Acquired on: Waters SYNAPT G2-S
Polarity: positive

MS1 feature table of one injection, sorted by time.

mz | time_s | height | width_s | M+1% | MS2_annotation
813.4915 | 88 | 4.5e4 | 12 | - |
133.0767 | 92 | 3.5e5 | 17 | - |
844.5220 | 95 | 3.0e5 | 21 | 45 |
842.5049 | 95 | 2.0e4 | 26 | 54 |
782.5666 | 101 | 4.1e6 | 14 | 46 |
784.5799 | 101 | 1.5e6 | 14 | 35 |
780.5507 | 101 | 1.2e6 | 14 | 45 |
804.5505 | 101 | 5.3e5 | 14 | 47 |
820.5238 | 101 | 1.2e5 | 35 | 40 |
778.5352 | 101 | 8.9e4 | 14 | 47 |
812.6078 | 101 | 6.2e4 | 14 | 31 |
802.5319 | 101 | 2.9e4 | 21 | 48 |
818.5068 | 101 | 2.8e4 | 18 | - |
794.5641 | 101 | 2.6e4 | 23 | - |
820.5836 | 101 | 2.3e4 | 30 | - |
806.5089 | 101 | 1.1e4 | 26 | - |
840.6198 | 101 | 9.4e3 | 18 | 52 |
536.1632 | 101 | 4.6e3 | 34 | - |
786.5959 | 104 | 6.4e5 | 14 | 37 |
796.5244 | 104 | 1.8e5 | 21 | 42 |
732.5511 | 104 | 1.6e5 | 13 | - |
838.5556 | 104 | 9.6e4 | 14 | 48 |
766.5329 | 104 | 6.0e4 | 21 | - |
824.5650 | 104 | 4.9e4 | 13 | - |
744.5511 | 104 | 4.5e4 | 21 | - |
623.5009 | 104 | 2.9e4 | 18 | 44 |
740.5194 | 104 | 2.9e4 | 13 | - |
734.5626 | 104 | 2.9e4 | 18 | - |
762.5044 | 104 | 2.2e4 | 13 | - |
842.5845 | 104 | 1.7e4 | 18 | - |
817.5725 | 104 | 1.4e4 | 18 | - |
738.5032 | 104 | 1.4e4 | 18 | - |
742.5323 | 104 | 1.3e4 | 18 | - |
125.0003 | 104 | 1.2e4 | 18 | - |
836.5374 | 104 | 1.2e4 | 13 | - |
816.6205 | 104 | 1.1e4 | 18 | 50 |
823.5318 | 104 | 6.5e3 | 26 | - |
825.5493 | 104 | 6.2e3 | 21 | - |
781.5109 | 104 | 4.0e3 | 26 | - |
496.3385 | 109 | 2.9e6 | 14 | - | LPC 16:0, C24H50NO7P [M+H]+
